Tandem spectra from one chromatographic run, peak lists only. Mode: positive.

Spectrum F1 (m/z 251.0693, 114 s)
1. 145.1031 8
2. 175.0388 9
3. 187.0423 4
4. 191.0614 12
5. 198.9534 7
6. 216.9324 12
7. 227.9366 8
8. 229.0832 8
9. 230.9332 15
10. 234.9173 9
11. 234.9520 70
12. 235.9582 12
13. 251.0711 100

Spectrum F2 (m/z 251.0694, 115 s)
1. 90.9797 8
2. 114.0655 10
3. 172.9539 11
4. 180.9230 9
5. 190.9384 13
6. 193.0877 6
7. 201.0893 5
8. 205.0358 11
9. 210.8224 10
10. 212.9616 8
11. 216.9312 7
12. 233.7582 7
13. 234.9509 38
14. 251.0708 100

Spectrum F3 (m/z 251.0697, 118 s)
1. 162.0038 7
2. 167.9392 7
3. 170.9669 9
4. 173.9903 9
5. 180.9480 8
6. 182.9844 8
7. 184.9660 3
8. 194.9568 6
9. 198.9312 4
10. 205.0248 5
11. 208.9964 9
12. 216.9306 5
13. 223.0254 10
14. 227.9571 5
15. 229.1031 10
16. 233.9707 7
17. 234.9604 6
18. 235.9403 5
19. 236.9566 7
20. 247.0508 7
21. 248.9395 10
22. 251.0710 100

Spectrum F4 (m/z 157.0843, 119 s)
1. 106.9915 31
2. 115.9423 7
3. 115.9615 11
4. 116.9755 8
5. 133.9767 22
6. 134.9748 8
7. 138.9500 6
8. 138.9631 8
9. 139.0221 12
10. 142.9905 22
11. 143.9875 6
12. 145.9896 15
13. 157.0842 100

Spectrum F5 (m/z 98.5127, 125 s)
1. 87.0035 11
2. 88.9533 11
3. 96.0106 10
4. 98.5145 100

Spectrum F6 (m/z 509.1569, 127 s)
1. 184.9692 5
2. 229.0921 6
3. 251.0686 57
4. 269.0793 21
5. 281.0817 100
6. 282.0825 22
7. 292.0922 6
8. 299.0932 20
9. 347.1882 6
10. 365.8512 6
11. 375.0805 7
12. 392.8579 5
13. 405.0462 6
14. 406.3648 8
15. 430.0591 5
16. 430.8306 5
17. 434.8475 6
18. 440.0104 6
19. 446.8582 8
20. 461.4803 6
21. 467.8355 5
22. 475.9858 10

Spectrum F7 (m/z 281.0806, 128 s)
1. 90.9757 7
2. 159.1039 4
3. 241.0002 7
4. 243.1064 7
5. 247.0472 5
6. 250.9044 6
7. 251.0654 8
8. 253.1111 4
9. 256.0345 3
10. 258.0816 13
11. 259.9792 5
12. 260.9557 5
13. 263.1641 5
14. 279.1185 5
15. 281.0819 100

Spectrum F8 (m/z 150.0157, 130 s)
1. 88.0133 9
2. 128.0163 5
3. 129.0173 10
4. 131.0886 8
5. 132.0016 30
6. 135.1042 12
7. 150.0141 100

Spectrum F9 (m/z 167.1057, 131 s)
1. 84.9595 14
2. 102.9550 2
3. 102.9719 8
4. 125.9888 19
5. 126.9952 3
6. 142.1253 3
7. 143.9981 31
8. 144.9512 4
9. 151.0136 3
10. 162.0084 12
11. 167.1059 100

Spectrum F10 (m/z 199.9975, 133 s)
1. 125.0038 5
2. 134.9424 13
3. 135.1146 7
4. 143.0833 6
5. 157.0712 9
6. 158.0028 26
7. 158.0310 11
8. 158.9723 31
9. 168.9718 17
10. 169.0361 13
11. 170.9649 8
12. 172.0346 11
13. 174.9703 30
14. 175.9721 12
15. 176.0170 11
16. 176.0432 14
17. 176.9805 33
18. 177.0467 12
19. 185.0493 29
20. 195.0567 15
21. 199.9971 100

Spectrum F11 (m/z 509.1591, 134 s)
1. 185.0692 6
2. 190.0885 5
3. 251.0696 54
4. 265.0803 5
5. 269.0788 10
6. 270.0825 6
7. 281.0805 100
8. 282.0813 17
9. 292.1074 7
10. 299.0905 10
11. 300.0906 9
12. 300.9199 7
13. 322.0573 5
14. 322.0809 5
15. 333.8737 6
16. 375.8694 5
17. 378.1774 5
18. 410.0508 7
19. 428.8217 6
20. 443.1591 9
21. 471.0499 7
22. 485.0678 7

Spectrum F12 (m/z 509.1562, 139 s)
1. 147.1249 8
2. 251.0694 60
3. 252.0833 9
4. 253.0804 7
5. 253.1053 8
6. 269.0895 8
7. 269.9946 11
8. 281.0790 100
9. 282.0825 20
10. 283.0799 10
11. 299.0869 39
12. 333.1362 9
13. 341.3939 9
14. 349.1460 7
15. 349.9435 7
16. 380.0238 8
17. 401.1321 9
18. 410.0417 10
19. 416.8549 8
20. 435.3358 8
21. 455.8169 9
22. 467.8914 10

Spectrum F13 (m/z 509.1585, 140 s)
1. 243.1086 9
2. 251.0687 38
3. 265.0863 12
4. 270.0992 7
5. 281.0800 100
6. 282.0782 13
7. 283.0996 7
8. 299.0902 25
9. 310.9114 7
10. 324.8590 6
11. 369.0493 8
12. 419.4041 8
13. 428.8449 9
14. 433.0981 9
15. 433.8560 9
16. 436.8487 7
17. 443.0357 8
18. 446.3163 10
19. 457.4169 9
20. 472.2846 8
21. 488.4887 10
22. 507.5021 7

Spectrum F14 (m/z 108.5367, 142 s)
1. 77.9996 57
2. 87.0057 65
3. 95.0293 28
4. 96.0083 100
5. 103.9965 87
6. 104.0375 67

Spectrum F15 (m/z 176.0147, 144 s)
1. 84.9585 15
2. 133.0354 13
3. 152.0318 24
4. 152.9524 14
5. 155.0891 23
6. 160.0152 31
7. 162.0061 25
8. 170.0470 100
9. 170.9620 20

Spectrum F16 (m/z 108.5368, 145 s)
1. 87.0027 100
2. 95.0186 55
3. 95.0277 60
4. 96.0101 75
5. 105.0143 23

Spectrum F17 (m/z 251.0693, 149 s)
1. 168.0379 8
2. 191.0048 9
3. 198.9509 8
4. 209.9532 9
5. 216.9361 13
6. 229.0914 10
7. 234.9570 9
8. 235.9547 15
9. 251.0706 100

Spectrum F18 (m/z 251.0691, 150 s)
1. 85.0243 9
2. 87.0075 9
3. 167.0074 8
4. 176.9393 5
5. 205.9066 4
6. 212.9670 8
7. 216.9303 6
8. 234.9538 15
9. 235.9411 7
10. 251.0674 100

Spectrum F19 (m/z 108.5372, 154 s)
1. 77.0004 42
2. 77.9992 17
3. 83.0005 51
4. 87.0054 100
5. 99.0134 32
6. 104.0383 27

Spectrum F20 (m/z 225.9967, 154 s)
1. 125.0166 20
2. 132.9485 31
3. 144.0003 20
4. 155.0849 23
5. 159.0445 44
6. 173.0600 25
7. 173.1020 59
8. 174.9847 38
9. 175.0381 83
10. 183.0838 25
11. 183.0996 20
12. 184.9358 28
13. 184.9692 52
14. 185.9888 25
15. 186.0696 36
16. 187.0405 56
17. 201.0816 22
18. 202.0658 29
19. 207.9905 25
20. 213.0557 100
21. 214.0643 48
22. 225.9966 40

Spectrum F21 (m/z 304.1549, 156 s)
1. 84.9592 12
2. 121.1048 7
3. 167.0362 12
4. 188.9831 7
5. 190.0630 12
6. 214.9862 7
7. 226.9238 10
8. 243.0348 8
9. 243.1000 9
10. 243.1645 9
11. 249.0194 9
12. 259.0989 100
13. 260.1000 18
14. 263.0497 14
15. 265.9378 7
16. 272.0698 14
17. 274.0887 9
18. 278.9685 8
19. 281.0905 9
20. 286.1200 9
21. 290.0822 31
22. 300.8899 9

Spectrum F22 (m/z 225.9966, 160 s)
1. 124.0386 40
2. 152.0637 67
3. 155.0870 42
4. 159.0469 62
5. 161.0140 68
6. 167.0902 38
7. 173.0615 60
8. 174.9875 57
9. 175.0370 92
10. 184.9704 85
11. 185.0632 42
12. 186.9701 42
13. 187.0451 90
14. 193.0100 33
15. 196.9543 38
16. 197.0383 32
17. 199.0797 52
18. 201.0576 62
19. 207.9604 38
20. 213.0538 60
21. 214.0661 100
22. 215.9700 43

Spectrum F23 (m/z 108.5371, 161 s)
1. 78.0004 29
2. 87.0046 46
3. 96.0130 100
4. 97.0100 20
5. 105.0042 21

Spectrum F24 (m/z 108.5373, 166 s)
1. 81.0689 7
2. 87.0044 31
3. 96.0116 18
4. 97.5152 11
5. 98.5126 100
6. 100.2856 5

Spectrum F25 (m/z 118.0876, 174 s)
1. 116.0108 20
2. 118.0873 100

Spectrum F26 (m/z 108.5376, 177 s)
1. 76.4467 8
2. 87.0060 21
3. 90.9478 8
4. 97.5155 12
5. 98.5125 100
6. 99.1694 4

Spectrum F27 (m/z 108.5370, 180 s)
1. 87.0033 100
2. 95.0129 54
3. 95.0368 54
4. 96.0120 97
5. 103.9979 59

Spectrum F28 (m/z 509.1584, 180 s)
1. 195.0643 12
2. 214.7501 11
3. 251.0680 79
4. 251.1298 14
5. 252.0704 17
6. 253.1429 10
7. 265.0838 54
8. 266.0884 18
9. 267.1020 22
10. 269.0731 22
11. 281.0803 100
12. 282.0820 29
13. 283.0971 11
14. 299.0882 40
15. 348.9900 15
16. 354.9048 12
17. 368.9062 13
18. 374.4116 16
19. 377.8886 13
20. 435.7529 11
21. 440.8387 11
22. 507.5034 14

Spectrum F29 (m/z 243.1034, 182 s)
1. 111.0848 8
2. 115.0559 12
3. 131.0498 50
4. 132.0561 21
5. 141.0803 12
6. 155.0660 11
7. 159.0458 39
8. 172.0562 17
9. 173.0609 17
10. 175.0442 11
11. 177.0519 14
12. 184.0930 8
13. 187.0418 20
14. 189.0573 100
15. 190.0569 11
16. 195.0497 9
17. 201.0580 37
18. 211.0799 9
19. 212.0844 19
20. 213.0940 9
21. 215.0681 16
22. 243.1041 89

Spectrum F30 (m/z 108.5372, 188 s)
1. 87.0062 11
2. 96.0124 5
3. 97.5153 14
4. 98.4842 8
5. 98.5129 100
6. 98.6266 4
7. 99.0166 7
8. 99.5328 7

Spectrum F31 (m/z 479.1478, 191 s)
1. 177.1666 7
2. 251.0679 100
3. 252.0739 29
4. 269.0808 56
5. 270.0874 9
6. 280.0242 5
7. 297.0466 5
8. 308.9113 5
9. 316.9793 4
10. 331.8907 5
11. 354.8739 4
12. 371.1178 10
13. 371.4516 5
14. 372.0975 5
15. 377.4598 5
16. 455.4921 5

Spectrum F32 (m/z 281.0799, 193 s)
1. 193.0062 9
2. 202.9491 7
3. 219.0913 11
4. 230.9316 10
5. 236.9401 5
6. 237.1289 12
7. 238.9390 20
8. 241.0483 7
9. 244.9385 11
10. 248.9096 11
11. 260.9208 15
12. 266.9580 9
13. 269.9232 14
14. 278.0979 8
15. 278.9090 17
16. 281.0825 100

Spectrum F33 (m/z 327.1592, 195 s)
1. 129.0683 6
2. 157.0671 5
3. 172.0889 4
4. 177.0493 4
5. 178.9939 5
6. 189.0554 11
7. 203.0417 4
8. 212.0815 4
9. 216.0811 6
10. 239.0762 10
11. 241.0925 7
12. 250.9551 5
13. 261.0889 5
14. 263.9244 4
15. 270.0874 4
16. 271.1019 15
17. 285.1149 12
18. 293.0892 9
19. 297.1144 10
20. 297.9898 7
21. 325.2385 4
22. 327.1622 100

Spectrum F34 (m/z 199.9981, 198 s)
1. 76.9245 12
2. 105.0351 11
3. 106.9941 11
4. 125.0052 21
5. 135.9453 14
6. 141.0247 11
7. 158.0045 19
8. 158.9705 17
9. 161.0374 13
10. 168.0455 15
11. 175.9691 30
12. 176.0136 13
13. 176.9809 100
14. 177.9799 8
15. 185.0476 33
16. 187.7994 5
17. 188.0488 9
18. 194.9946 6
19. 195.1173 14
20. 198.0510 10
21. 200.0001 62

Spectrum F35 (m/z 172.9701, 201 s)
1. 85.0658 10
2. 106.0245 9
3. 122.0225 16
4. 131.9534 6
5. 132.0064 29
6. 150.0154 100
7. 151.0226 8
8. 152.0327 20
9. 155.0861 5
10. 156.9608 7
11. 163.9670 11
12. 170.0396 11

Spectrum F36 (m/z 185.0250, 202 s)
1. 98.0636 14
2. 117.9824 10
3. 125.0546 9
4. 125.9916 9
5. 127.0969 8
6. 128.0668 11
7. 132.0470 10
8. 133.0311 9
9. 133.9817 20
10. 142.9839 11
11. 152.0285 12
12. 161.0377 100
13. 161.0992 9
14. 162.0083 11
15. 163.0039 16
16. 166.1045 14
17. 170.0430 91
18. 172.9689 20
19. 175.0739 9
20. 175.9110 10
21. 179.0443 54
22. 182.0526 25

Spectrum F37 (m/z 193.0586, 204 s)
1. 114.9557 22
2. 118.9651 25
3. 124.0318 33
4. 131.9803 29
5. 143.1215 15
6. 143.1739 25
7. 148.9897 23
8. 160.9132 25
9. 161.0373 88
10. 161.0657 73
11. 169.0552 44
12. 170.0410 80
13. 170.9625 26
14. 171.0291 38
15. 178.1198 31
16. 179.0493 32
17. 179.0766 19
18. 181.9872 27
19. 184.0722 38
20. 190.0597 30
21. 191.0556 22
22. 193.0598 100

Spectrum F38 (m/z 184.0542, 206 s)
1. 97.1025 15
2. 97.9703 16
3. 113.9665 29
4. 124.9707 15
5. 129.0116 19
6. 131.9748 18
7. 141.9589 18
8. 142.9861 34
9. 155.0874 15
10. 156.1386 35
11. 159.9693 100
12. 160.9728 35
13. 161.0336 37
14. 163.1156 21
15. 163.9664 16
16. 164.1638 20
17. 170.0186 20
18. 170.0410 74
19. 172.9681 52
20. 179.0490 35
21. 179.1143 16
22. 181.1279 19

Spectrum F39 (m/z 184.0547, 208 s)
1. 97.9713 21
2. 112.9548 18
3. 131.9714 32
4. 133.9798 41
5. 141.9581 84
6. 142.9871 59
7. 156.1369 15
8. 159.9725 100
9. 160.9866 14
10. 161.0378 20
11. 162.0107 17
12. 163.0009 16
13. 170.0432 28
14. 170.0661 18
15. 172.0520 30
16. 172.9683 45
17. 177.9814 23
18. 178.0469 21
19. 178.0597 19
20. 178.9853 28
21. 181.9845 31
22. 184.0582 19

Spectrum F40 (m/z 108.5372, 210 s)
1. 77.0017 26
2. 87.0040 100
3. 96.0092 30
4. 99.0136 38

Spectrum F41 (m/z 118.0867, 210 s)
1. 106.0317 14
2. 118.0872 100

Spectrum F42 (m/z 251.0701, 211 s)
1. 83.0225 5
2. 113.9639 3
3. 123.1193 5
4. 139.0758 5
5. 149.0908 3
6. 159.9990 7
7. 161.0616 7
8. 164.0412 5
9. 171.0424 5
10. 191.9472 3
11. 198.9259 7
12. 204.0489 3
13. 209.1537 3
14. 234.9538 6
15. 247.2746 4
16. 249.1023 3
17. 251.0705 100

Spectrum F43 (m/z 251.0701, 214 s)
1. 91.0366 13
2. 119.1024 16
3. 123.0422 36
4. 137.0591 6
5. 139.0729 6
6. 177.0728 6
7. 179.0283 9
8. 179.0700 5
9. 188.9709 6
10. 194.9477 13
11. 203.9415 6
12. 214.9152 9
13. 214.9591 10
14. 216.9358 24
15. 224.0508 8
16. 229.0904 16
17. 235.9414 8
18. 248.9447 15
19. 251.0710 100

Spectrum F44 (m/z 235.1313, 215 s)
1. 181.9113 8
2. 193.1243 11
3. 207.0483 7
4. 218.9328 10
5. 229.9963 11
6. 232.9464 11
7. 235.1328 100

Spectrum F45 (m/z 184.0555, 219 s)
1. 98.9822 34
2. 113.9691 34
3. 127.0175 26
4. 127.9849 27
5. 132.9661 25
6. 133.9853 88
7. 134.9826 33
8. 141.9586 32
9. 142.9784 35
10. 151.0572 32
11. 152.0329 76
12. 152.9496 32
13. 156.9804 35
14. 159.9482 34
15. 159.9700 72
16. 161.0387 100
17. 163.9646 39
18. 170.0461 82
19. 174.9779 26
20. 177.9841 34
21. 179.0482 26
22. 182.0531 55

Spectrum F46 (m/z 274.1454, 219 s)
1. 158.9257 7
2. 182.9906 9
3. 188.9685 8
4. 198.9572 11
5. 213.0599 21
6. 216.9411 18
7. 216.9727 9
8. 218.9588 11
9. 228.9579 8
10. 229.0880 38
11. 229.2101 8
12. 229.9929 7
13. 234.8919 11
14. 234.9528 100
15. 235.9520 7
16. 238.9077 10
17. 239.9609 8
18. 241.1496 10
19. 250.9416 12
20. 252.9709 15
21. 261.9955 12
22. 262.0649 12

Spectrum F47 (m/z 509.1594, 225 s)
1. 241.0392 11
2. 251.0716 40
3. 252.0714 7
4. 265.0833 15
5. 269.0783 10
6. 281.0805 100
7. 291.8579 8
8. 292.1135 14
9. 299.0909 54
10. 317.9624 12
11. 342.3615 12
12. 346.8026 8
13. 370.8872 12
14. 387.8522 9
15. 388.8959 9
16. 394.8889 12
17. 398.7390 8
18. 428.3806 10
19. 429.8992 8
20. 435.8421 9
21. 437.0466 8
22. 468.8390 11

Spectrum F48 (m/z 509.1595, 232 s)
1. 118.0008 8
2. 251.0681 51
3. 251.1714 7
4. 265.0906 7
5. 267.0959 9
6. 269.0623 6
7. 269.0858 15
8. 277.8326 10
9. 281.0805 100
10. 282.0791 21
11. 299.0878 19
12. 300.0995 11
13. 320.8936 10
14. 372.8468 14
15. 382.7696 7
16. 386.1113 7
17. 428.8265 8
18. 430.8360 10
19. 446.8706 9
20. 450.3164 11
21. 462.8128 8
22. 468.8442 8

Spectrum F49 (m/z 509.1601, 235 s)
1. 193.0818 7
2. 229.0825 7
3. 245.0228 8
4. 248.9294 7
5. 251.0473 12
6. 251.0716 44
7. 252.0737 8
8. 252.8674 9
9. 265.0815 16
10. 267.1013 23
11. 281.0810 100
12. 282.0794 35
13. 299.0985 35
14. 300.0894 8
15. 323.1029 7
16. 353.1672 8
17. 368.8843 10
18. 372.1163 7
19. 386.9353 7
20. 388.9829 8
21. 419.4445 8
22. 474.9230 8

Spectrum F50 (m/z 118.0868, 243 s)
1. 96.9966 7
2. 118.0880 100

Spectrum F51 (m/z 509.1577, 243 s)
1. 117.9960 8
2. 215.0688 8
3. 229.0944 10
4. 251.0714 31
5. 269.9276 7
6. 281.0802 100
7. 282.0842 23
8. 287.0868 7
9. 299.0917 25
10. 299.1696 8
11. 308.9247 11
12. 322.1019 7
13. 325.3232 8
14. 331.0488 7
15. 370.8961 8
16. 374.9614 8
17. 380.9508 8
18. 445.9300 8
19. 447.3664 8
20. 452.9416 9
21. 464.9302 8
22. 503.7834 9

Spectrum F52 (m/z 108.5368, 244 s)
1. 80.0594 100
2. 86.0022 59
3. 87.0040 79
4. 95.0106 85
5. 96.0111 82
6. 107.0199 62

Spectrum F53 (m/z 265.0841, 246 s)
1. 115.9610 34
2. 145.0530 31
3. 157.0020 100
4. 159.0380 20
5. 160.9891 46
6. 168.9230 23
7. 186.0520 42
8. 189.0585 27
9. 195.0546 38
10. 196.0568 23
11. 205.0817 35
12. 211.0651 24
13. 217.9739 34
14. 218.0786 30
15. 240.9687 30
16. 241.1014 27
17. 245.9285 46
18. 248.8855 27
19. 249.1703 28
20. 252.0278 30
21. 258.9207 34
22. 262.0438 37

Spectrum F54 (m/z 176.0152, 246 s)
1. 121.9531 100
2. 145.0675 85
3. 155.0641 94
4. 156.9696 85
5. 158.0058 82
6. 167.0213 73
7. 176.0192 82

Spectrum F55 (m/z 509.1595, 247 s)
1. 156.9458 8
2. 195.0787 8
3. 245.1168 11
4. 251.0058 8
5. 251.0704 47
6. 265.0820 11
7. 265.7086 9
8. 268.1028 8
9. 269.0658 10
10. 280.1400 12
11. 281.0815 100
12. 282.0803 11
13. 299.0881 17
14. 301.0776 8
15. 388.8934 10
16. 422.8211 8
17. 428.8649 13
18. 429.1187 8
19. 429.8583 8
20. 431.9915 8
21. 433.7042 8
22. 442.8201 10

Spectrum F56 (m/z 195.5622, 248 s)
1. 120.0956 10
2. 137.0617 15
3. 140.0129 13
4. 156.9540 11
5. 160.9165 19
6. 161.0405 81
7. 162.9241 18
8. 165.0746 18
9. 168.8181 16
10. 169.9719 13
11. 170.0419 100
12. 170.1565 13
13. 173.0387 10
14. 174.9955 12
15. 178.0612 14
16. 179.0438 23
17. 182.0536 33
18. 184.0469 17
19. 184.0808 10
20. 185.0499 22
21. 192.9822 11
22. 193.0589 81

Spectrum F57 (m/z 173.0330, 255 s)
1. 109.1039 8
2. 119.0456 10
3. 126.9992 12
4. 130.0093 7
5. 131.9287 7
6. 132.0048 8
7. 148.0167 7
8. 148.9684 8
9. 149.0214 12
10. 149.9586 7
11. 149.9924 11
12. 150.0142 100
13. 151.0211 5
14. 170.0377 17

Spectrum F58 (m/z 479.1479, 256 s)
1. 157.0675 4
2. 218.1267 8
3. 229.0833 5
4. 234.0846 4
5. 239.0540 4
6. 240.8949 5
7. 251.0691 100
8. 252.0743 30
9. 255.1214 5
10. 269.0512 5
11. 269.0822 30
12. 270.0867 7
13. 289.1333 5
14. 299.8828 7
15. 305.8908 5
16. 344.0408 4
17. 350.1508 5
18. 383.9885 4
19. 414.1185 5
20. 425.8233 5
21. 428.8953 11
22. 445.9451 5

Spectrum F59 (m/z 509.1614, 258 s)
1. 149.0625 5
2. 213.0614 7
3. 229.0818 7
4. 251.0668 32
5. 253.2111 5
6. 256.8792 5
7. 265.0786 17
8. 265.1485 6
9. 266.0910 5
10. 269.0803 9
11. 280.9913 5
12. 281.0765 100
13. 299.0919 31
14. 300.0921 10
15. 301.0742 6
16. 364.8429 6
17. 368.7029 5
18. 441.9158 6
19. 444.8022 5
20. 446.8539 7
21. 471.3956 6
22. 509.1667 5

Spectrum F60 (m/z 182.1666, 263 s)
1. 84.9609 51
2. 120.9509 18
3. 131.9769 51
4. 134.0284 26
5. 139.9641 20
6. 140.9588 19
7. 141.9604 27
8. 143.0261 23
9. 152.0290 22
10. 155.0627 23
11. 158.9767 32
12. 159.0407 31
13. 159.9726 100
14. 161.0345 26
15. 168.0422 18
16. 170.0443 63
17. 170.1978 25
18. 170.9642 36
19. 177.0440 22
20. 177.9811 28
21. 179.0476 71
22. 182.1705 36

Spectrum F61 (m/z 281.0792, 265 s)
1. 105.0313 9
2. 147.1217 10
3. 168.9490 11
4. 176.1565 12
5. 183.0983 6
6. 215.0756 12
7. 220.0704 16
8. 221.0938 9
9. 227.1141 9
10. 229.0916 11
11. 231.9368 9
12. 234.9292 10
13. 257.0889 11
14. 259.0260 7
15. 278.7795 5
16. 279.1599 17
17. 281.0831 100

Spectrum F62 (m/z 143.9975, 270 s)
1. 83.0164 16
2. 84.9578 11
3. 102.9651 12
4. 113.9627 10
5. 120.0003 5
6. 122.0195 100
7. 125.9840 8
8. 133.0438 13

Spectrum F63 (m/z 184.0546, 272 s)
1. 81.0682 16
2. 85.0273 22
3. 96.9932 18
4. 97.9686 18
5. 106.0222 23
6. 134.9502 23
7. 134.9842 19
8. 140.0759 32
9. 141.9625 32
10. 142.9827 46
11. 152.0272 25
12. 159.9718 68
13. 161.1040 41
14. 163.9658 32
15. 170.0414 100
16. 171.1800 21
17. 172.9748 34
18. 176.0240 28
19. 178.8391 21
20. 179.0484 70
21. 180.1467 21
22. 181.9664 17

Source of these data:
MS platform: maXis 4G
Study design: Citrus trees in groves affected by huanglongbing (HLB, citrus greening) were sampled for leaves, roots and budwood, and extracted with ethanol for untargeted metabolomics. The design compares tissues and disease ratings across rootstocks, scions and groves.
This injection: run type: blank
Dataset: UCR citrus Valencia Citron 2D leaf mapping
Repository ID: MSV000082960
